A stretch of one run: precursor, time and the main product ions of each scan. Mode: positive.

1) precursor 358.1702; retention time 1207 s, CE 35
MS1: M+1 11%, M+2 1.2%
# strong [above 30% of base peak]
324.8618, 342.8971
# medium [10-30%]
342.0906
# weak [below 10%]
126.9285, 179.8258, 181.1527, 198.0759, 258.8602, 271.2054, 271.9465, 276.7763, 279.2939, 289.0231, 293.3296, 294.1551, 295.0642, 297.1113, 302.7260, 306.8368, 323.2891, 341.1140, 350.7607

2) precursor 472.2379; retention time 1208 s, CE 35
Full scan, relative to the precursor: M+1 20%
# strong [above 30% of base peak]
206.9709, 324.0195, 336.9823, 337.8464, 377.0045, 380.2209

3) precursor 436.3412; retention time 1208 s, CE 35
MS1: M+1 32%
# strong [above 30% of base peak]
391.2151
# medium [10-30%]
390.4321
# weak [below 10%]
142.0102, 228.9672, 231.2375, 372.0562, 376.1917, 404.2274

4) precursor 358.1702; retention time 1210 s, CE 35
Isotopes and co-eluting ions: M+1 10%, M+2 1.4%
# strong [above 30% of base peak]
258.8300, 295.0439
# medium [10-30%]
209.0308
# weak [below 10%]
114.9547, 178.9122, 227.1533, 277.0442, 339.3386

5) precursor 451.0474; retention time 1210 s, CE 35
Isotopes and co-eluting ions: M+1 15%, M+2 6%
# strong [above 30% of base peak]
391.1303, 433.2245
# medium [10-30%]
182.1567, 244.9726, 361.2650
# weak [below 10%]
301.0620, 302.0410, 314.9058, 430.9201, 432.3187

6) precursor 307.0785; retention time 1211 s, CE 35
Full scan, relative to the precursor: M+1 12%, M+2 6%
# strong [above 30% of base peak]
261.0529, 288.8834
# medium [10-30%]
190.1044
# weak [below 10%]
159.0324, 189.2119, 200.9445, 233.0139, 237.1947, 247.0165, 248.1393, 259.2263, 263.3021, 266.1409, 279.1826, 290.0282, 294.1243, 297.1568

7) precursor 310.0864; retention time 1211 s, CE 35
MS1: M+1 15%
# strong [above 30% of base peak]
180.9667
# medium [10-30%]
164.0277, 235.0113
# weak [below 10%]
145.9924, 292.1243

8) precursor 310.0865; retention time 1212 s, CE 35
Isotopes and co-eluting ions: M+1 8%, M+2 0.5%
# strong [above 30% of base peak]
180.9439
# medium [10-30%]
163.9270, 235.0303
# weak [below 10%]
146.0124, 292.1384

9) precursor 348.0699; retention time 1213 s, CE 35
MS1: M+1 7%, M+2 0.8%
# strong [above 30% of base peak]
135.9790
# weak [below 10%]
118.9110

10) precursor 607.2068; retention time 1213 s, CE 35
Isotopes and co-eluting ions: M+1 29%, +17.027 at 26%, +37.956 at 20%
# strong [above 30% of base peak]
456.8952, 475.0901, 589.3278
# medium [10-30%]
285.2932, 323.0999, 377.2951, 454.1143, 472.9203, 546.8094, 571.0356

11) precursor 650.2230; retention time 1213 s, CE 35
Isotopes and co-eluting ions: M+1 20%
# strong [above 30% of base peak]
412.3845, 488.2011, 504.5278, 561.0983, 604.2708, 606.4831, 631.7111
# medium [10-30%]
396.9783

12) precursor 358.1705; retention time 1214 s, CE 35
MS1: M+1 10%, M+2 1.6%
# strong [above 30% of base peak]
229.0692, 340.2520
# medium [10-30%]
196.1575, 211.1776, 283.0772
# weak [below 10%]
163.0412, 177.1874, 178.0455, 183.0127, 217.1869, 234.2478, 249.7898, 259.0185, 295.0985, 296.7100, 315.3300, 326.2013, 327.2789, 330.8229, 342.0960, 349.1688, 349.8329

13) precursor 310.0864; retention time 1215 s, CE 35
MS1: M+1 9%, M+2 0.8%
# strong [above 30% of base peak]
180.9533
# medium [10-30%]
163.9634, 235.0270
# weak [below 10%]
146.0037, 292.0993

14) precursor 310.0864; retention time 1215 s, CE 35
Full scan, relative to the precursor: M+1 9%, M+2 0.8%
# strong [above 30% of base peak]
180.9626
# medium [10-30%]
163.9441, 181.9760, 235.0123
# weak [below 10%]
145.9955, 165.0150, 236.0851, 292.1074, 293.1528

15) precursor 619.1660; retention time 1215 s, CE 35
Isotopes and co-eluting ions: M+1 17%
# strong [above 30% of base peak]
310.1640
# weak [below 10%]
181.0247, 235.1135

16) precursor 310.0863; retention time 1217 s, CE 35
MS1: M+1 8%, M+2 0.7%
# strong [above 30% of base peak]
180.9487
# medium [10-30%]
163.9678, 235.0249
# weak [below 10%]
145.9229, 182.0271, 292.1016, 293.1149

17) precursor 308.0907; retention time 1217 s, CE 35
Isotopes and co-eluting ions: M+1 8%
# strong [above 30% of base peak]
178.9940
# medium [10-30%]
162.0260, 233.0828
# weak [below 10%]
143.9850, 290.1142

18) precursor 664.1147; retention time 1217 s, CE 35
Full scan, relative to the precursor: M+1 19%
# strong [above 30% of base peak]
524.1871, 542.0320
# weak [below 10%]
232.1062, 428.0728

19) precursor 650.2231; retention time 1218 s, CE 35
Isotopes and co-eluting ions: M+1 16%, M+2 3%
# strong [above 30% of base peak]
310.1522, 350.9254, 441.1482, 442.1813, 445.2084, 446.0043, 470.1267, 536.8690, 606.5052, 631.2396

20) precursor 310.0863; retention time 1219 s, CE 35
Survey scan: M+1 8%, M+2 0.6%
# strong [above 30% of base peak]
180.9853
# medium [10-30%]
163.9776, 181.9876, 235.0298
# weak [below 10%]
145.9410, 164.9799, 236.1091, 292.1679, 293.1414

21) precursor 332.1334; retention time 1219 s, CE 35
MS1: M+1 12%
# strong [above 30% of base peak]
314.1708
# weak [below 10%]
108.0217, 136.0551, 152.0878, 169.9983

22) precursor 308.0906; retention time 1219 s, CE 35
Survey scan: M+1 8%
# strong [above 30% of base peak]
178.9376
# medium [10-30%]
161.9169, 233.0643
# weak [below 10%]
143.9908, 290.0714

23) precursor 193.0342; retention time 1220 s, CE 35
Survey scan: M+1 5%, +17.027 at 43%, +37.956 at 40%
# strong [above 30% of base peak]
174.9369
# medium [10-30%]
146.8466
# weak [below 10%]
156.9690

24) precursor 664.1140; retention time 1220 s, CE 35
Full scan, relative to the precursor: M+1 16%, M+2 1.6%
# strong [above 30% of base peak]
524.1829, 542.0147
# weak [below 10%]
232.2126, 428.1243

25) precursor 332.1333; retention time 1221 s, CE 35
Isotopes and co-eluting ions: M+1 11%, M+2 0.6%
# strong [above 30% of base peak]
314.1771
# weak [below 10%]
107.9658, 136.0219, 151.9847, 170.1091

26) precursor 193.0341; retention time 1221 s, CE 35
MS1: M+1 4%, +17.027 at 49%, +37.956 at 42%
# strong [above 30% of base peak]
174.8426
# medium [10-30%]
146.8912
# weak [below 10%]
156.8694

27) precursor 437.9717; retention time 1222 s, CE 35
# strong [above 30% of base peak]
393.9711
# weak [below 10%]
419.0023, 420.0403

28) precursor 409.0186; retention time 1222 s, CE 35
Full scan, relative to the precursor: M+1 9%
# strong [above 30% of base peak]
391.0275
# medium [10-30%]
318.9764
# weak [below 10%]
275.0102, 347.0446, 363.0476, 373.1014

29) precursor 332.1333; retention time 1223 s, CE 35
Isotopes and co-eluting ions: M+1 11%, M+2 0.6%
# strong [above 30% of base peak]
314.1481
# weak [below 10%]
108.0522, 151.9758, 170.0289

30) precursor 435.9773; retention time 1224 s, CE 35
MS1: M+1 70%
# strong [above 30% of base peak]
394.0495
# weak [below 10%]
419.0534, 420.1774

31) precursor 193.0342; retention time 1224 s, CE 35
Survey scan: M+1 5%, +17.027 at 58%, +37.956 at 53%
# strong [above 30% of base peak]
174.8432
# medium [10-30%]
146.9051
# weak [below 10%]
156.9573

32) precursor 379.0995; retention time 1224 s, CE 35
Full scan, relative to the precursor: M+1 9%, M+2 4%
# strong [above 30% of base peak]
361.1175
# weak [below 10%]
181.1267, 191.0190, 192.0145, 194.2343, 205.2533, 209.2576, 247.0091, 291.2538, 317.1742, 321.1297, 333.9733, 335.0552, 350.9591, 364.4043

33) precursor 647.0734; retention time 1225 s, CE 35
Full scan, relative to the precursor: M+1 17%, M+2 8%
# strong [above 30% of base peak]
351.0561, 439.1252, 455.1660
# weak [below 10%]
217.2255, 234.9582, 287.1514, 421.2523, 628.4466

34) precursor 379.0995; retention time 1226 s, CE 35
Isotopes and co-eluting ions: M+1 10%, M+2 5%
# strong [above 30% of base peak]
361.1192
# medium [10-30%]
247.1111, 333.0945
# weak [below 10%]
161.1005, 174.1274, 181.2074, 211.2205, 213.7729, 230.9116, 244.8737, 259.0898, 289.0757, 291.1566, 292.3082, 317.0665, 319.0644, 334.9605, 343.3428, 357.1369, 360.2674

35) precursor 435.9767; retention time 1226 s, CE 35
# strong [above 30% of base peak]
394.0086
# weak [below 10%]
407.1583, 419.0299, 420.1722

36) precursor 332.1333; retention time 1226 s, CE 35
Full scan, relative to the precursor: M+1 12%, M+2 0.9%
# strong [above 30% of base peak]
314.2267, 315.2023
# medium [10-30%]
170.0565
# weak [below 10%]
107.9519, 135.9744, 151.9707, 153.0642, 171.0894

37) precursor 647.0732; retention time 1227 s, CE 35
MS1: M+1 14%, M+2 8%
# strong [above 30% of base peak]
439.0667, 455.1761
# medium [10-30%]
351.0891
# weak [below 10%]
287.1982, 421.1245, 485.1271, 602.9695

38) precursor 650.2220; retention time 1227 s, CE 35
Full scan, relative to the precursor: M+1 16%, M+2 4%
# strong [above 30% of base peak]
353.0953, 442.1243, 455.0399, 604.4725

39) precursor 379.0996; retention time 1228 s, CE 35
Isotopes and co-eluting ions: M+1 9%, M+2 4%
# strong [above 30% of base peak]
361.1050
# medium [10-30%]
217.2648, 289.2217, 333.2919
# weak [below 10%]
159.1674, 181.1025, 181.8979, 230.8370, 245.1324, 246.2773, 247.0768, 256.1674, 270.8882, 282.9791, 288.3290, 314.0077, 334.9170, 342.9840, 360.1093, 370.7569

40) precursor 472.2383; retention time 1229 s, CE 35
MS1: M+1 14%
# strong [above 30% of base peak]
274.1895, 454.1869
# medium [10-30%]
436.2979
# weak [below 10%]
221.0508, 238.1532, 255.9817, 264.2194, 368.1166, 388.1308

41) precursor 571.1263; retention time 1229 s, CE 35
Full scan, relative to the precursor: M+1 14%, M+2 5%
# strong [above 30% of base peak]
379.0873, 553.2277
# medium [10-30%]
362.7824, 363.9561, 424.2462
# weak [below 10%]
367.2363, 383.2090, 409.1044, 504.7347, 505.8588, 524.8315, 534.9910

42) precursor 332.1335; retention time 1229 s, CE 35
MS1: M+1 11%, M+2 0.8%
# strong [above 30% of base peak]
314.1695, 315.1690
# medium [10-30%]
169.9788
# weak [below 10%]
107.9251, 136.0397, 151.9971, 153.0825, 171.1002

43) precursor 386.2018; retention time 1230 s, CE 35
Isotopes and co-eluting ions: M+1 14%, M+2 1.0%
# strong [above 30% of base peak]
182.1346, 340.0923
# medium [10-30%]
165.1148, 174.1530, 178.1646, 253.9786, 257.0284, 270.8844, 285.2243, 342.2928, 351.1643, 366.1695, 368.2799

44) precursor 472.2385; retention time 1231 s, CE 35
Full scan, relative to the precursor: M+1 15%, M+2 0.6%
# strong [above 30% of base peak]
274.1322, 454.1191
# medium [10-30%]
255.9450, 368.1325, 418.2914, 426.1085
# weak [below 10%]
174.0285, 180.9539, 221.0894, 222.0293, 238.2238, 251.1965, 264.1499, 279.8375, 295.1606, 310.3514, 347.9333, 384.0298, 395.0446, 435.7923

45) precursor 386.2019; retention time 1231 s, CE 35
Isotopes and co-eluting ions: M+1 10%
# strong [above 30% of base peak]
147.0152, 182.0944, 223.8512, 257.0248, 295.1086, 297.6759, 339.7293, 363.8381, 368.0771, 369.1923, 372.4357
# medium [10-30%]
358.3706

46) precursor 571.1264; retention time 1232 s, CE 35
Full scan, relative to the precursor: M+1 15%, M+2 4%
# strong [above 30% of base peak]
362.9435, 379.1738, 553.2267
# medium [10-30%]
269.2199, 277.2150, 367.1550, 370.1365, 424.3030, 506.8911, 535.0995
# weak [below 10%]
394.8148, 552.0322

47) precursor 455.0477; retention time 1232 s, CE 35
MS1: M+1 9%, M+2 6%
# strong [above 30% of base peak]
437.0403
# medium [10-30%]
349.0922, 419.1808
# weak [below 10%]
263.1379, 321.0555, 351.1846, 391.1208, 393.1198

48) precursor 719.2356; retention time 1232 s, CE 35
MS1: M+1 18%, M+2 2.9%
# strong [above 30% of base peak]
527.2803, 532.8676, 548.7735, 682.7123, 701.0269

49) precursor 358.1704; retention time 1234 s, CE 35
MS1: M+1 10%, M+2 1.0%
# strong [above 30% of base peak]
294.9598, 340.7713
# medium [10-30%]
258.8491
# weak [below 10%]
114.8675, 178.9337, 208.8326, 229.2179, 339.3615, 340.0452

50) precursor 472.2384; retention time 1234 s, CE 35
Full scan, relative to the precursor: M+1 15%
# strong [above 30% of base peak]
274.1003, 426.2477, 454.1684
# medium [10-30%]
222.2047, 238.1161, 256.1856, 367.8531, 388.2634, 425.1562, 436.2361, 455.2805
# weak [below 10%]
264.1660, 321.7646, 323.9592, 343.3030, 350.1202, 356.3541, 375.4017, 376.8335, 380.1305, 428.1338, 431.2023

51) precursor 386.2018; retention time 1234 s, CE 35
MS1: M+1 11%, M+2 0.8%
# strong [above 30% of base peak]
181.9337, 294.9612, 324.3259, 368.1247
# medium [10-30%]
224.2481, 238.9374, 301.8218, 340.0906, 341.7289

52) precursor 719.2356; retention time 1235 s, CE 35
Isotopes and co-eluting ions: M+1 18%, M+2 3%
# strong [above 30% of base peak]
360.4388, 527.0313, 586.8005

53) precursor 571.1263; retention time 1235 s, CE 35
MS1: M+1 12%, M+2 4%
# strong [above 30% of base peak]
363.0495, 379.2377, 553.1855
# medium [10-30%]
397.2092, 525.0209
# weak [below 10%]
361.2777, 365.2881, 382.2902, 389.3710, 409.2512, 499.0587, 527.0927, 534.9608

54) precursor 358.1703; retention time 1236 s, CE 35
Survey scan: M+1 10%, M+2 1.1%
# strong [above 30% of base peak]
294.8988, 340.2852, 341.0239
# medium [10-30%]
209.0882, 258.2740, 258.9692, 294.2062
# weak [below 10%]
114.9202, 179.0456

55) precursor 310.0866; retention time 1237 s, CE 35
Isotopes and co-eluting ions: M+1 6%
# strong [above 30% of base peak]
180.9637
# medium [10-30%]
163.9070, 235.0967
# weak [below 10%]
145.9665, 292.1233

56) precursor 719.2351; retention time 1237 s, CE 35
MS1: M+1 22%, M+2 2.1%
# strong [above 30% of base peak]
395.4041, 411.7686, 481.0305, 527.0334, 587.2787, 631.1733, 670.3400

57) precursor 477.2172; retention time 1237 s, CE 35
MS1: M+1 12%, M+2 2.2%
# strong [above 30% of base peak]
239.0052, 445.1421, 459.5085

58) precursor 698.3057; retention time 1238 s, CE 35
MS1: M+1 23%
# strong [above 30% of base peak]
415.8419, 653.1978, 661.7928

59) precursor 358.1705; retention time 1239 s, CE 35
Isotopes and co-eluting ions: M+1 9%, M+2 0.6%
# strong [above 30% of base peak]
294.8607
# medium [10-30%]
208.9060, 258.2950, 258.9171
# weak [below 10%]
114.8910, 150.0088, 178.9471, 229.0266, 276.9493

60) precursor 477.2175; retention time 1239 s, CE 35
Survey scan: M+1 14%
# strong [above 30% of base peak]
226.1833, 239.1497, 267.0522, 315.3632, 344.3162, 362.3528, 401.8404, 431.0932, 441.0029, 458.9107, 459.5416
# medium [10-30%]
434.7398

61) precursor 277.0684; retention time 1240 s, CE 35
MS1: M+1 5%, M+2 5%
# strong [above 30% of base peak]
235.1378
# medium [10-30%]
259.1398
# weak [below 10%]
115.0587, 161.1330, 165.1264, 171.0785, 175.1216, 199.0752, 200.9263, 203.1815, 217.0533, 231.1780, 253.2285, 256.9932

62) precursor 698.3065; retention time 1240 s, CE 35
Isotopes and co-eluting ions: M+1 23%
# strong [above 30% of base peak]
354.3109, 489.9054, 565.7550, 601.8577

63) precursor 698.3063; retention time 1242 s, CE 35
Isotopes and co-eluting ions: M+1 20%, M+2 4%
# strong [above 30% of base peak]
632.3271, 653.4526, 654.0601, 680.2919

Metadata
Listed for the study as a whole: Petroselinum crispum, blank sample
Instrument: LTQ-FT (Thermo Fisher Scientific)
Sample: organism: Petroselinum crispum; tissue: shoot; treatment: cultivation shelf grown, 34S labeled; cultivar: Paramount
Project: LC-MS analysis of parsley
